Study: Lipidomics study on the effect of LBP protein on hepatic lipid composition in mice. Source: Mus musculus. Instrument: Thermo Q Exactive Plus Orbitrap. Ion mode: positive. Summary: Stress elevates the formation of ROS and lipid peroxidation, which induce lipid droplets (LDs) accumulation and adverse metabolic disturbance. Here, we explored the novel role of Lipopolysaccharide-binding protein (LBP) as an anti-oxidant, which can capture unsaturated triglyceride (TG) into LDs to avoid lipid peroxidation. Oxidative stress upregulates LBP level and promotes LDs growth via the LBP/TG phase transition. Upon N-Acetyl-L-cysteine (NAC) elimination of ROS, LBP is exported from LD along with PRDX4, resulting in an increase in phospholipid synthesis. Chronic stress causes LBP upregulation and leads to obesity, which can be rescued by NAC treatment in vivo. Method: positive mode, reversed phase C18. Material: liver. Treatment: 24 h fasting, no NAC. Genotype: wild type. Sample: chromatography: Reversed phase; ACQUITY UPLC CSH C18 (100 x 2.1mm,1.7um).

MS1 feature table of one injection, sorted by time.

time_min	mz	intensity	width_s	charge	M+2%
11.96	1574.328	5.1e6	6	1	53
11.96	627.534	3.6e6	6	1	-
11.96	287.236	3.1e6	6	-	-
11.96	301.225	2.6e6	14	-	-
11.96	819.694	2.1e6	7	1	-
11.96	269.226	1.6e6	6	-	-
11.98	595.529	8.0e6	6	1	-
11.98	716.581	2.1e6	5	-	-
11.98	732.589	1.1e6	13	-	-
12.00	714.602	9.0e6	6	1	12
12.00	633.485	7.2e6	6	1	-
12.00	782.605	7.2e6	7	1	-
12.00	1212.033	6.0e6	8	1	36
12.00	825.622	2.5e6	9	1	-
12.02	866.661	4.9e6	7	1	-
12.02	653.571	1.3e6	5	-	-
12.02	873.772	1.1e6	18	-	-
12.02	1430.182	9.1e5	12	1	-
12.04	1238.047	6.4e6	9	1	43
12.04	756.588	2.2e6	5	-	-
12.04	840.701	1.2e6	7	-	-
12.04	1288.061	7.1e5	8	-	-
12.06	1259.106	2.3e6	4	1	-
12.06	728.581	1.3e6	4	-	-
12.06	638.861	1.1e6	5	-	-
12.06	693.564	1.1e6	4	-	-
12.06	265.252	1.1e6	6	-	-
12.07	582.581	9.5e5	5	-	-
12.07	251.200	6.4e5	15	-	-
12.09	552.571	1.6e6	5	-	-
12.09	1187.748	1.2e6	21	-	-
12.09	740.617	1.1e6	4	-	-
12.09	848.768	7.9e5	19	-	-
12.09	1289.065	6.4e5	8	-	-
12.09	300.144	5.7e5	6	-	-
12.11	1190.767	8.7e5	22	-	-
12.11	301.230	5.7e5	32	-	-
12.11	784.617	5.5e5	5	-	-
12.14	771.636	2.3e6	6	1	-
12.14	610.613	8.6e5	5	-	-
12.14	650.570	7.7e5	6	-	-
12.14	615.496	6.7e5	14	1	-
12.16	868.676	2.5e6	7	1	20
12.16	700.587	2.3e6	6	-	-
12.16	365.304	1.8e6	8	-	-
12.16	740.582	1.1e6	6	-	-
12.16	874.666	8.1e5	10	1	-
12.16	602.524	6.5e5	15	-	-
12.18	685.516	4.9e6	8	1	14
12.18	692.581	2.3e6	11	1	-
12.18	1208.804	2.2e6	24	1	32
12.18	1191.778	1.3e6	24	1	-
12.18	712.610	1.1e6	6	1	-
12.18	711.514	8.8e5	11	1	-
12.18	1316.092	5.8e5	5	-	-
12.20	629.550	6.5e6	7	1	11
12.20	647.560	5.1e6	7	1	14
12.20	758.605	4.4e6	6	1	-
12.20	367.320	4.4e6	6	1	-
12.20	692.618	3.8e6	8	1	13
12.20	1290.074	3.6e6	7	1	44
12.20	269.226	2.7e6	5	-	-
12.20	411.398	1.0e6	6	-	-
12.20	745.621	1.0e6	6	-	-
12.20	665.655	9.5e5	6	-	-
12.20	806.606	7.5e5	6	-	-
12.20	770.561	6.6e5	21	-	-
12.21	774.599	1.1e7	6	1	12
12.21	748.584	4.6e6	6	1	12
12.21	566.550	3.4e6	6	1	-
12.21	842.661	3.4e6	9	1	18
12.21	721.717	2.6e6	6	1	-
12.21	1263.113	2.4e6	7	-	-
12.21	707.702	1.6e6	7	1	-
12.21	263.236	1.2e6	6	-	-
12.21	678.649	9.1e5	6	-	-
12.21	793.556	9.0e5	37	-	-
12.21	428.424	8.2e5	6	1	-
12.21	584.576	7.8e5	5	-	-
12.21	796.582	7.3e5	9	1	-
12.21	738.624	5.7e5	5	-	-
12.21	661.558	5.5e5	13	-	-
12.23	506.471	6.3e6	7	1	-
12.23	1237.097	4.6e6	6	1	31
12.23	746.605	3.1e6	6	1	14
12.23	666.565	1.8e6	6	1	-
12.23	667.670	1.5e6	6	-	-
12.23	652.635	1.2e6	6	1	-
12.23	1205.778	1.1e6	22	-	-
12.23	264.268	1.0e6	12	-	-
12.23	520.508	7.0e5	7	-	-
12.23	974.747	6.4e5	7	-	-
12.23	466.498	6.1e5	6	-	-
12.23	301.222	5.9e5	21	-	-
12.23	694.594	5.9e5	10	-	-
12.23	1043.777	5.7e5	5	-	-
12.25	695.702	4.9e6	7	1	-
12.25	681.686	3.7e6	7	1	-
12.25	800.615	2.4e6	10	1	-
12.25	1210.137	2.1e6	5	-	-
12.25	639.639	1.6e6	9	1	-
12.25	632.538	1.5e6	5	1	-
12.25	558.560	1.2e6	6	-	-
12.25	850.632	8.6e5	4	1	-
12.25	1050.773	6.8e5	4	-	-
12.27	792.669	7.9e6	6	1	16
12.27	848.637	9.3e5	4	-	-
12.27	855.738	9.2e5	6	1	-
12.27	1234.819	7.3e5	15	1	-
12.27	789.617	7.0e5	28	-	-
12.29	718.597	5.0e6	7	1	20
12.29	746.632	2.3e6	5	1	-
12.29	1262.170	1.4e6	11	1	-
12.29	902.697	1.0e6	7	1	-
12.29	714.603	9.9e5	9	-	-
12.29	948.734	6.3e5	6	-	-
12.31	1289.125	3.2e6	6	1	47
12.31	837.680	2.3e6	7	1	15
12.31	1240.186	8.6e5	9	1	-
12.31	1479.272	8.3e5	5	-	-
12.33	733.717	1.2e7	7	1	13
12.33	1314.200	8.8e6	5	1	43
12.33	690.650	7.2e6	7	-	-
12.33	1292.217	7.0e6	5	1	37
12.33	691.674	7.0e6	7	1	14
12.33	684.569	4.9e6	7	1	-
12.33	719.701	3.7e6	7	1	-
12.33	704.665	3.1e6	7	1	13
12.33	824.615	2.1e6	7	1	-
12.33	610.591	1.9e6	6	1	-
12.33	808.620	1.4e6	6	-	-
12.35	806.646	1.0e7	6	1	14
12.35	766.654	9.0e6	5	1	14
12.35	688.585	3.8e6	7	1	-
12.35	690.603	3.5e6	19	1	-
12.35	876.683	1.8e6	10	1	-
12.35	1452.252	1.4e6	5	1	-
12.35	605.606	1.3e6	7	-	-
12.37	1288.185	2.3e6	6	1	-
12.37	1266.201	1.1e6	5	1	-
12.37	693.539	9.1e5	5	-	-
12.37	822.621	5.6e5	7	-	-
12.39	642.580	9.5e6	6	1	11
12.39	721.717	2.8e6	8	1	-
12.39	707.702	1.9e6	6	1	-
12.39	664.635	1.5e6	6	-	-
12.39	665.656	1.1e6	6	1	-
12.39	678.650	7.2e5	5	-	-
12.39	598.559	5.6e5	5	-	-
12.41	668.654	6.5e6	6	1	9
12.41	812.667	7.7e5	8	-	-
12.43	770.629	1.6e6	6	1	-
12.43	928.758	1.0e6	8	1	-
12.43	900.726	7.3e5	8	1	-
12.46	669.543	1.2e7	6	1	11
12.46	269.226	1.1e7	6	1	-
12.46	960.732	3.7e6	5	1	-
12.46	685.517	2.9e6	5	1	-
12.46	742.597	2.9e6	6	1	-
12.46	692.618	2.0e6	6	1	-
12.46	647.562	1.5e6	5	1	-
12.46	849.682	1.4e6	8	1	32
12.46	858.636	1.3e6	6	1	-
12.46	641.512	1.1e6	9	-	-
12.46	1315.141	7.6e5	5	-	-
12.46	615.496	7.4e5	6	-	-
12.46	926.745	7.0e5	13	1	-
12.46	982.717	6.9e5	5	-	-
12.46	363.289	5.2e5	5	-	-
12.48	874.784	4.5e6	5	1	-
12.48	900.800	4.0e6	5	1	-
12.48	872.770	3.0e6	5	1	-
12.48	898.783	2.6e6	5	1	-
12.48	835.601	2.0e6	5	1	-
12.48	877.803	1.9e6	6	-	-
12.48	903.819	1.9e6	6	-	-
12.48	904.828	1.9e6	8	1	-
12.48	780.550	1.6e6	12	1	-
12.48	926.814	1.5e6	5	-	-
12.48	896.769	1.4e6	6	1	-
12.48	832.583	1.3e6	5	1	-
12.48	848.768	1.3e6	5	-	-
12.48	804.549	1.1e6	10	1	-
12.48	809.586	1.1e6	12	-	-
12.48	762.594	1.0e6	6	-	-
12.48	785.586	1.0e6	9	-	-
12.48	828.552	1.0e6	12	1	-
12.48	756.554	9.3e5	10	-	-
12.48	1074.773	8.8e5	6	1	-
12.48	682.542	8.6e5	9	-	-
12.48	920.771	6.4e5	4	-	-
12.48	735.572	5.6e5	10	-	-
12.50	833.708	6.7e6	6	1	14
12.50	855.691	7.3e5	6	1	-
12.50	681.542	6.2e5	9	-	-
12.50	860.730	5.3e5	10	1	-
12.52	839.638	4.0e6	6	1	24
12.52	200.418	3.9e6	8	-	-
12.52	1602.361	2.9e6	5	1	51
12.52	200.424	2.8e6	8	2	-
12.52	676.587	2.5e6	6	1	13
12.52	832.620	2.0e6	6	1	-
12.52	200.668	2.0e6	8	-	-
12.52	200.674	1.4e6	6	-	-
12.52	1224.504	1.1e6	5	-	-
12.52	1432.200	9.3e5	5	1	-
12.52	752.641	5.5e5	8	1	-
12.54	626.571	2.1e6	6	1	-
12.54	891.652	1.4e6	9	1	-
12.54	808.621	8.5e5	9	1	-
12.54	880.678	7.5e5	5	-	-
12.54	1100.788	7.2e5	10	1	31
12.54	824.169	6.9e5	6	-	-
12.54	647.501	6.2e5	7	1	-
12.56	631.528	2.3e6	8	1	13
12.59	716.618	4.0e6	5	1	-
12.59	652.588	3.3e6	8	1	9
12.59	657.543	3.0e6	7	-	-
12.59	776.652	3.0e6	7	1	27
12.59	721.573	2.3e6	5	1	-
12.59	672.593	1.8e6	5	1	-
12.59	677.548	1.6e6	5	1	-
12.59	655.567	1.0e6	5	-	-
12.59	673.516	8.3e5	7	1	-
12.59	832.700	7.4e5	5	-	-
12.59	744.649	6.9e5	4	1	-
12.59	737.546	5.7e5	5	-	-
12.59	806.685	5.2e5	10	1	-
12.61	622.613	1.9e6	5	1	-
12.61	878.697	1.8e6	7	1	10
12.63	596.597	3.6e6	7	1	-
12.63	860.264	2.5e6	5	1	66
12.63	859.250	2.1e6	7	-	-
12.63	618.580	1.1e6	7	-	-
12.63	873.266	8.7e5	5	1	67
12.63	653.548	6.0e5	4	-	-
12.63	648.592	5.5e5	5	-	-
12.65	740.616	6.7e5	6	1	-
12.70	666.639	4.4e6	7	1	11
12.70	680.583	2.3e6	7	1	11
12.70	708.614	2.1e6	7	1	11
12.70	852.683	2.0e6	7	1	-
12.70	688.621	1.6e6	5	1	-
12.70	714.603	1.3e6	7	1	-
12.70	719.559	8.5e5	5	1	-
12.70	685.538	7.6e5	5	-	-
12.72	690.603	7.1e6	7	1	12
12.72	648.629	5.5e6	7	1	12
12.72	695.558	4.1e6	7	1	12
12.72	670.610	1.5e6	7	1	-
12.72	711.529	1.2e6	5	1	-
12.72	718.634	1.1e6	7	1	-
12.72	786.681	6.9e5	5	-	-
12.72	810.637	6.0e5	7	1	-
12.74	616.602	1.4e7	5	1	11
12.74	735.733	4.4e6	5	1	13
12.74	721.717	2.8e6	5	1	16
12.74	640.623	2.4e6	5	1	-
12.74	678.650	2.2e6	7	-	-
12.74	652.587	2.1e6	7	1	-
12.74	672.568	1.7e6	5	1	-
12.74	1290.200	1.6e6	5	1	-
12.74	692.666	1.5e6	7	1	-
12.74	918.693	1.3e6	5	1	-
12.74	679.672	1.3e6	5	1	-
12.74	707.702	9.6e5	5	1	-
12.74	760.643	7.6e5	7	1	-
12.74	779.509	7.0e5	7	-	-
12.77	706.598	1.1e6	7	1	-
12.77	734.629	1.0e6	8	1	14
12.77	834.636	7.3e5	11	1	-
12.81	590.586	8.2e6	7	1	10
12.81	630.579	8.1e6	5	1	9
12.81	720.613	3.0e6	7	1	-
12.81	692.582	2.7e6	7	1	-
12.81	709.717	1.9e6	8	1	-
12.81	695.702	1.2e6	8	1	-
12.81	652.635	1.2e6	7	-	-
12.81	744.590	1.0e6	7	-	-
12.81	697.537	9.9e5	5	1	-
12.81	267.210	8.6e5	7	-	-
12.81	653.656	7.1e5	5	-	-
12.81	776.679	5.6e5	5	-	-
12.86	676.551	4.8e6	7	1	-
12.86	653.474	4.4e6	7	1	-
12.86	746.629	1.6e6	8	1	18
12.86	669.449	1.3e6	7	-	-
12.86	682.610	7.4e5	7	-	-
12.86	723.553	5.8e5	8	-	-
12.88	631.493	1.3e7	7	1	9
12.88	820.663	8.3e6	5	1	16
12.88	718.598	4.3e6	7	1	-
12.88	780.670	4.0e6	7	1	-
12.88	830.707	3.9e6	5	1	17
12.88	844.678	3.8e6	8	1	17
12.88	808.620	2.7e6	5	1	-
12.88	732.613	2.5e6	5	1	-
12.88	660.628	1.9e6	7	1	-
12.88	906.845	7.5e5	24	1	-
12.88	854.694	7.4e5	18	-	-
12.88	836.646	6.3e5	9	-	-
12.90	803.699	1.1e7	7	1	14
12.90	758.569	9.5e6	18	1	-
12.90	806.569	8.1e6	13	-	-
12.90	874.784	5.8e6	5	1	-
12.90	760.583	5.1e6	14	-	-
12.90	876.798	4.7e6	9	1	-
12.90	768.553	4.5e6	8	1	14
12.90	900.799	4.5e6	5	1	-
12.90	786.599	4.5e6	14	1	-
12.90	902.814	4.2e6	5	1	-
12.90	872.768	3.9e6	5	1	-
12.90	898.784	3.5e6	5	1	-
12.90	764.522	2.6e6	8	-	-
12.90	811.604	2.4e6	13	1	-
12.90	834.599	2.3e6	12	1	-
12.90	792.552	2.2e6	10	1	21
12.90	896.768	2.1e6	5	1	-
12.90	764.573	2.0e6	31	1	14
12.90	828.681	1.7e6	7	1	-
12.90	848.770	1.7e6	5	1	-
12.90	648.512	1.6e6	5	-	-
12.90	928.830	1.3e6	16	1	-
12.90	926.815	1.3e6	15	1	-
12.90	756.614	1.2e6	7	1	70
12.90	922.783	1.2e6	7	1	-
12.90	924.798	1.2e6	5	1	-
12.90	920.762	1.2e6	5	1	-
12.90	1204.775	1.2e6	10	-	-
12.90	337.273	1.1e6	10	1	-
12.90	684.557	1.1e6	10	1	-
12.90	734.570	1.0e6	7	-	-
12.90	740.523	8.4e5	8	-	-
12.90	659.544	7.7e5	24	-	-
12.90	255.210	7.6e5	5	-	-
12.90	950.814	7.6e5	7	-	-
12.90	785.585	7.5e5	10	-	-
12.90	639.496	7.3e5	28	1	-
12.90	708.512	7.0e5	44	-	-
12.90	846.754	6.9e5	10	-	-
12.90	622.612	6.8e5	10	-	-
12.90	948.796	6.8e5	8	1	-
12.90	870.752	6.5e5	8	-	-
12.90	744.553	6.5e5	7	-	-
12.90	809.583	6.4e5	9	-	-
12.90	932.788	6.1e5	17	-	-
12.90	756.553	5.6e5	9	-	-
12.90	926.742	5.6e5	9	-	-
12.90	716.521	5.4e5	10	-	-
12.90	627.535	5.2e5	9	-	-
12.92	616.603	8.9e6	6	1	-
12.92	735.732	2.2e6	5	-	-
12.92	721.718	1.4e6	5	1	-
12.92	836.543	1.1e6	9	-	-
12.92	615.497	9.9e5	9	1	-
12.92	603.533	7.5e5	8	-	-
12.92	1045.793	6.2e5	8	1	-
12.92	642.515	5.4e5	10	-	-
12.92	946.773	5.3e5	8	-	-
12.95	841.714	6.7e6	8	1	14
12.95	656.594	6.3e6	6	1	13
12.95	818.661	2.1e6	8	1	-
12.95	760.620	1.8e6	9	-	-
12.95	870.693	9.7e5	9	1	-
12.95	1026.773	8.9e5	7	1	86
12.95	650.642	6.3e5	6	-	-
12.95	668.582	5.9e5	6	-	-
12.97	1216.064	1.2e7	5	1	38
12.97	635.501	5.9e6	5	1	-
12.97	996.731	2.6e6	5	-	-
12.97	956.737	9.8e5	5	1	-
12.97	960.763	5.3e5	6	1	-
12.99	313.273	3.0e6	8	1	-
12.99	269.226	2.7e6	13	1	-
12.99	1242.078	1.3e6	7	1	-
12.99	904.757	1.2e6	13	-	-
12.99	952.757	8.2e5	9	1	-
12.99	830.683	8.2e5	9	-	-
12.99	908.736	5.9e5	16	-	-
12.99	877.728	5.6e5	9	-	-
12.99	876.727	5.3e5	7	-	-
13.01	1434.218	3.1e6	4	1	-
13.01	341.304	2.4e6	10	-	-
13.01	902.743	1.5e6	24	1	-
13.01	847.722	9.6e5	8	-	-
13.03	203.921	1.3e7	6	2	-
13.03	1630.390	1.2e7	6	1	54
13.03	203.928	9.7e6	6	2	-
13.03	204.172	6.9e6	6	-	-
13.03	853.655	6.0e6	6	1	15
13.03	765.522	5.0e6	8	1	18
13.03	204.178	4.8e6	6	-	-
13.03	771.604	2.8e6	9	-	-
13.03	1653.378	2.4e6	6	-	-
13.03	301.228	2.0e6	8	-	-
13.03	690.602	2.0e6	6	-	-
13.03	645.487	1.8e6	6	1	-
13.03	535.378	1.7e6	6	-	-
13.03	577.423	1.5e6	6	1	-
13.03	467.315	1.1e6	6	-	-
